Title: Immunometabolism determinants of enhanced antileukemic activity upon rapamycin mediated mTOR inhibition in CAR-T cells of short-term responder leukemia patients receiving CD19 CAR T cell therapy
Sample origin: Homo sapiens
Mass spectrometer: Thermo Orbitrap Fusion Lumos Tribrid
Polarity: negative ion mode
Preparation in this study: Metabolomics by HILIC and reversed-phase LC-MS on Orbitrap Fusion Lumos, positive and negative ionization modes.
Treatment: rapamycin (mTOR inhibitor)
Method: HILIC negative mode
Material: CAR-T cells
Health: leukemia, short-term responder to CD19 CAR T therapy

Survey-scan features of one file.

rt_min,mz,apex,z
10.26,129.0306,2.2e5,-
10.26,129.0557,1.5e5,-
10.26,96.9697,1.0e5,-
10.26,221.0601,9.3e4,-
10.27,234.9758,2.0e5,1
10.27,309.0295,6.5e4,-
10.27,209.9341,6.4e4,-
10.27,239.9451,5.9e4,-
10.27,263.9498,4.8e4,-
10.27,325.1844,4.4e4,-
10.27,219.9775,4.1e4,-
10.28,157.0870,7.7e4,-
10.28,117.0557,6.4e4,-
10.28,118.9269,4.1e4,-
10.29,333.0740,1.6e5,1
10.29,117.9287,1.6e5,-
10.29,292.8915,7.3e4,-
10.29,290.9688,6.3e4,-
10.29,192.9586,5.0e4,-
10.29,159.9392,4.8e4,-
10.29,170.8333,4.0e4,-
10.30,191.0198,1.9e5,-
10.30,270.9261,5.3e4,-
10.30,336.0485,5.0e4,-
10.31,195.0448,4.9e4,-
10.33,269.0813,1.5e5,-
10.33,201.0255,1.2e5,-
10.33,218.0064,6.9e4,-
10.33,243.0097,6.4e4,-
10.33,211.0758,6.2e4,-
10.34,96.9763,3.4e5,-
10.34,132.8679,9.7e4,-
10.35,144.0302,3.8e5,1
10.35,126.0197,3.5e5,1
10.35,115.0401,2.2e5,-
10.35,232.9753,1.4e5,-
10.35,82.0298,7.6e4,-
10.35,134.8653,6.1e4,-
10.35,78.9590,4.7e4,-
10.35,220.9879,4.0e4,-
10.36,165.0193,2.6e5,1
10.36,112.9225,2.3e5,-
10.36,121.0295,2.0e5,-
10.36,131.0350,2.0e5,-
10.36,250.0867,9.7e4,-
10.36,159.0663,8.3e4,-
10.36,314.9289,8.0e4,-
10.36,261.9786,6.5e4,-
10.36,226.0334,4.7e4,-
10.36,237.0915,4.3e4,-
10.37,88.0040,2.3e5,-
10.37,103.0037,1.4e5,-
10.37,72.9931,1.3e5,-
10.37,117.0194,7.7e4,-
10.37,268.0676,6.8e4,-
10.37,129.0193,5.6e4,-
10.37,100.0040,5.3e4,-
10.38,254.9609,1.8e5,-
10.38,170.0071,1.3e5,-
10.38,299.0061,1.2e5,-
10.38,114.9204,7.5e4,-
10.38,239.9701,6.5e4,-
10.39,146.9660,5.0e5,-
10.39,96.9763,4.2e5,-
10.39,85.0044,3.4e5,-
10.39,156.9972,2.6e5,-
10.39,116.9725,1.9e5,-
10.39,293.0491,1.5e5,-
10.39,125.1250,1.2e5,-
10.39,285.9998,1.2e5,-
10.39,103.0401,1.0e5,-
10.39,358.9462,7.5e4,-
10.39,145.0506,7.1e4,-
10.39,276.9427,6.5e4,-
10.39,336.9642,5.0e4,-
10.39,252.0102,4.5e4,-
10.40,87.0088,3.8e5,-
10.40,403.0003,8.8e4,-
10.40,128.0353,7.7e4,-
10.40,198.9904,7.2e4,-
10.40,269.0879,6.3e4,-
10.40,245.9838,5.9e4,-
10.41,71.0138,3.4e5,-
10.41,209.0995,2.2e5,-
10.41,123.1156,1.7e5,-
10.41,187.0976,1.0e5,-
10.41,95.0139,7.6e4,-
10.42,271.2330,3.8e5,-
10.42,194.9887,2.4e5,-
10.42,192.1095,2.2e5,-
10.42,116.0717,1.7e5,-
10.42,320.9972,1.1e5,-
10.42,239.0598,1.0e5,-
10.42,201.0200,9.0e4,-
10.42,120.0167,5.9e4,-
10.42,274.1124,5.8e4,-
10.42,390.0013,5.8e4,-
10.42,485.0030,5.1e4,-
10.42,313.0784,4.9e4,-
10.42,99.0452,4.5e4,-
10.43,616.1413,4.9e5,-
10.43,161.0455,4.2e5,-
10.43,698.1442,3.3e5,-
10.43,112.9226,2.5e5,-
10.43,321.0801,2.1e5,-
10.43,85.0295,1.5e5,-
10.43,780.1478,1.5e5,-
10.43,205.1188,1.4e5,-
10.43,238.0933,1.2e5,-
10.43,198.0748,1.1e5,-
10.43,356.1156,1.1e5,-
10.43,438.1185,8.7e4,-
10.43,105.0194,5.8e4,-
10.44,239.0773,4.8e5,-
10.44,261.0592,7.9e4,-
10.45,73.0295,4.0e5,-
10.45,82.0032,2.4e5,-
10.45,144.0239,1.2e5,-
10.46,250.0869,1.8e5,-
10.47,280.9787,3.5e5,-
10.47,171.0277,2.1e5,-
10.48,362.9821,2.8e5,-
10.48,140.7868,2.4e5,-
10.48,118.9696,2.3e5,-
10.48,783.0261,2.2e5,-
10.48,358.9947,1.8e5,-
10.48,97.0267,1.1e5,-
10.48,756.0406,3.4e5,-
10.48,82.0033,3.0e5,-
10.48,444.9857,2.1e5,-
10.48,129.0058,1.9e5,-
10.48,117.2597,1.7e5,-
10.48,299.3778,1.3e5,-
10.48,364.9795,1.1e5,-
10.49,76.2557,4.3e5,-
10.49,96.7564,3.8e5,-
10.49,76.2571,3.5e5,-
10.49,96.7584,2.8e5,-
10.49,141.2470,2.5e5,-
10.49,117.2573,2.2e5,-
10.49,797.5461,1.9e5,-
10.49,237.0355,1.3e5,-
10.50,155.0326,4.7e5,-
10.50,319.0387,3.3e5,-
10.50,401.0413,2.9e5,-
10.50,276.9917,2.2e5,-
10.50,523.0013,1.3e5,-
10.50,691.2002,1.2e5,-
10.50,282.9758,9.0e4,-
10.51,142.8339,2.9e5,-
10.51,139.2342,2.8e5,-
10.51,375.0149,2.4e5,-
10.51,70.3392,2.2e5,-
10.51,718.0467,1.6e5,-
10.52,127.9965,3.0e5,-
10.52,79.4497,1.3e5,-
10.53,141.0344,3.7e5,-
10.53,473.3308,1.5e5,-
10.53,99.0063,1.4e5,-
10.54,348.0842,8.2e4,-
10.56,232.9246,1.5e5,-
10.56,114.9203,4.5e4,-
10.57,271.0040,4.2e5,-
10.57,616.0267,4.2e5,1
10.57,266.0816,4.1e5,-
10.57,208.9849,3.2e5,-
10.57,698.0296,2.2e5,1
10.57,780.0336,1.3e5,-
10.57,129.0193,1.1e5,-
10.57,313.0784,6.0e4,-
10.57,440.9979,5.2e4,-
10.57,81.9532,5.0e4,-
10.58,129.0558,1.2e5,-
10.58,264.9917,9.9e4,-
10.58,125.1253,5.2e4,-
10.59,73.0295,5.0e5,-
10.59,94.9807,2.1e5,-
10.59,191.9949,7.3e4,-
10.59,180.0377,6.7e4,-
10.59,438.0047,4.7e4,-
10.61,110.0248,2.1e5,-
10.61,101.0244,1.5e5,-
10.61,76.9700,7.1e4,-
10.62,121.0296,1.3e5,-
10.62,239.0597,1.3e5,-
10.62,88.0040,1.0e5,-
10.62,160.9076,8.5e4,-
10.62,103.0401,7.2e4,-
10.62,147.9466,7.0e4,-
10.62,99.0452,6.2e4,-
10.62,320.9973,5.6e4,-
10.62,390.0009,5.1e4,-
10.62,165.0749,4.6e4,-
10.63,120.0166,9.2e4,-
10.63,352.2130,8.3e4,-
10.63,299.0065,5.9e4,-
10.63,251.0886,4.8e4,-
10.63,245.9836,4.4e4,-
10.64,194.9886,3.1e5,-
10.64,173.0567,2.9e5,-
10.64,110.0248,2.4e5,-
10.64,94.9806,2.4e5,-
10.64,201.0200,1.6e5,-
10.64,146.0457,1.3e5,-
10.64,98.0248,8.9e4,-
10.64,165.0408,8.8e4,-
10.64,235.1214,8.5e4,-
10.64,281.0518,5.7e4,-
10.64,114.9206,5.2e4,-
10.64,294.1793,4.4e4,-
10.64,154.0985,4.4e4,-
10.64,198.9909,4.2e4,-
10.64,228.0488,4.1e4,-
10.64,369.9970,4.1e4,-
10.65,143.9912,4.4e5,-
10.65,141.0117,4.0e5,-
10.65,280.9974,2.8e5,-
10.65,222.0302,2.6e5,-
10.65,303.0339,1.6e5,-
10.65,191.0674,1.4e5,-
10.65,170.0072,1.0e5,-
10.65,254.9610,8.4e4,-
10.65,232.9247,8.0e4,-
10.65,211.0757,6.5e4,-
10.65,219.0622,6.2e4,-
10.65,278.9973,6.0e4,-
10.65,137.0361,5.6e4,-
10.65,197.9938,5.5e4,-
10.65,129.9758,4.6e4,-
10.65,71.0251,4.5e4,-
10.65,86.0248,4.4e4,-
10.65,281.9973,4.1e4,-
10.66,172.9579,3.3e5,-
10.66,75.0087,2.9e5,-
10.66,146.9659,2.3e5,-
10.66,141.0082,1.9e5,-
10.66,116.0354,1.8e5,-
10.66,158.9391,1.7e5,-
10.66,112.9225,1.5e5,-
10.66,635.0452,1.1e5,-
10.66,102.0273,7.1e4,-
10.66,198.0384,5.6e4,-
10.67,471.0386,3.5e5,-
10.67,553.0418,2.0e5,-
10.67,213.0129,1.9e5,-
10.67,637.0555,7.6e4,-
10.68,78.0578,1.6e5,-
10.68,555.0517,1.4e5,-
10.68,557.0611,9.4e4,-
10.68,639.0650,5.6e4,1
10.68,114.9363,4.6e4,-
10.69,143.0262,3.5e5,-
10.69,94.9806,8.0e4,-
10.69,101.0213,4.5e4,-
10.70,475.0579,4.1e5,1
10.70,391.0451,3.5e5,1
10.70,264.0718,2.8e5,-
10.70,409.1120,2.2e5,1
10.70,76.0483,2.1e5,-
10.70,290.0038,2.0e5,-
10.70,619.0925,1.4e5,1
10.70,597.1106,1.3e5,-
10.70,261.0530,1.2e5,1
10.70,118.0259,1.2e5,-
10.70,431.0939,1.1e5,1
10.70,641.0748,9.6e4,-
10.70,159.0662,8.4e4,-
10.70,257.0193,7.3e4,-
10.70,604.1015,7.2e4,-
10.70,202.0414,7.0e4,-
10.70,648.0649,6.0e4,-
10.70,286.0537,5.1e4,-
10.70,211.0138,4.8e4,-
10.70,75.0420,4.7e4,-
10.70,263.0655,4.6e4,-
10.70,474.0520,4.6e4,-
10.70,209.9771,4.5e4,-
10.70,575.1276,4.1e4,-
10.70,218.9428,4.0e4,-
10.71,119.0323,4.0e5,-
10.71,294.0510,2.7e5,1
10.71,460.0670,1.5e5,1
10.71,416.1028,8.8e4,-
10.71,220.9697,7.4e4,-
10.71,626.0833,5.6e4,-
10.71,438.0849,4.2e4,-
10.73,473.0484,2.2e5,-
10.73,279.0598,1.0e5,-
10.73,376.0542,9.2e4,1
10.73,458.0576,5.7e4,1
10.73,302.0006,5.5e4,-
10.74,210.0384,4.9e5,1
10.74,213.0129,3.1e5,-
10.74,292.0416,7.5e4,-
10.74,390.0390,7.2e4,-
10.74,374.0445,7.1e4,-
10.74,472.0419,5.0e4,-
10.75,146.9659,4.9e5,-
10.75,124.0073,1.9e5,-
10.75,553.0421,1.8e5,1
10.75,267.0657,4.7e4,-
10.75,456.0479,4.5e4,-
10.75,293.0170,4.1e4,-
10.76,635.0455,8.1e4,1
10.76,159.0299,5.9e4,-
10.76,222.0302,5.6e4,-
10.77,179.0382,5.0e5,1
10.77,94.9806,1.7e5,-
10.77,116.9725,1.6e5,-
10.77,470.0328,8.5e4,-
10.77,119.9470,4.5e4,-
10.77,114.9205,4.4e4,-
10.77,345.0156,4.0e4,-
10.78,87.0088,4.6e5,1
10.78,209.0043,1.3e5,-
10.78,223.0272,1.2e5,-
10.78,232.9790,9.7e4,-
10.78,191.0674,6.7e4,-
10.78,321.0738,6.1e4,-
10.78,141.0320,4.3e4,-
10.78,619.0204,4.2e4,-
10.79,291.0075,2.5e5,-
10.79,129.0194,1.0e5,-
10.79,280.9973,7.3e4,-
10.79,323.0444,5.6e4,-
10.79,715.0396,5.4e4,-
10.79,129.9758,5.0e4,-
10.79,120.0167,4.5e4,-
10.80,143.9913,4.3e5,1
10.80,551.0327,3.2e5,1
10.80,373.0106,1.8e5,1
10.80,156.9909,1.7e5,-
10.80,254.9610,1.6e5,-
10.80,194.9887,1.6e5,-
10.80,633.0362,1.5e5,1
10.80,72.9931,1.3e5,-
10.80,455.0139,1.1e5,-
10.80,537.0172,6.8e4,1
10.80,198.9908,6.2e4,-
10.80,314.9280,5.9e4,-
10.80,362.9819,5.4e4,-
10.80,278.9974,4.8e4,-
10.80,233.9242,4.6e4,-
10.80,522.9524,4.5e4,-
10.80,292.9458,4.3e4,-
10.80,232.9247,3.2e5,-
10.80,85.0044,2.7e5,-
10.80,256.9611,1.6e5,-
10.80,154.9474,1.5e5,-
10.80,358.9462,6.8e4,-
10.80,440.9493,6.6e4,-
10.80,197.9938,6.1e4,-
10.80,154.9961,5.9e4,-
10.80,197.9632,5.3e4,-
10.80,299.0064,5.2e4,-
10.80,292.8915,5.2e4,-
10.80,114.9206,4.6e4,-
10.80,76.9700,4.4e4,-
10.80,276.9429,4.1e4,-
10.81,75.0088,2.7e5,-
10.81,94.9806,1.8e5,-
10.81,112.9226,1.5e5,-
10.81,173.9575,7.6e4,-
10.81,174.9544,6.2e4,-
10.81,157.9708,5.1e4,-
10.81,88.0659,4.2e4,-
10.82,96.9763,1.8e5,-
10.82,222.0554,1.6e5,-
10.82,501.0652,1.5e5,-
10.82,156.9975,9.5e4,-
10.82,583.0685,7.4e4,-
10.83,419.0620,2.7e5,1
10.83,421.0715,1.4e5,-
10.83,503.0744,8.5e4,-
10.83,615.1045,4.5e4,-
10.84,309.0422,1.1e5,-
10.84,287.0601,1.0e5,-
10.84,143.0263,8.4e4,-
10.84,505.0842,6.9e4,-
10.85,203.0475,3.8e5,-
10.85,513.1285,3.2e5,-
10.85,535.1105,2.4e5,-
10.85,257.0193,1.0e5,-
10.85,87.0637,1.0e5,-
10.85,731.1535,6.5e4,-
10.85,175.0570,6.0e4,-
10.85,258.0302,5.7e4,-
10.85,371.0989,5.6e4,-
10.85,316.0823,5.5e4,-
10.85,679.1455,4.8e4,-
10.86,290.0037,3.0e5,-
10.86,294.1003,1.3e5,-
10.86,76.0484,1.0e5,-
10.86,709.1713,9.1e4,-
10.86,118.0258,8.9e4,-
10.86,264.0720,6.7e4,-
10.86,189.0266,5.9e4,-
10.86,349.1168,5.2e4,-
10.86,327.1351,4.3e4,-
10.86,179.0029,4.1e4,-
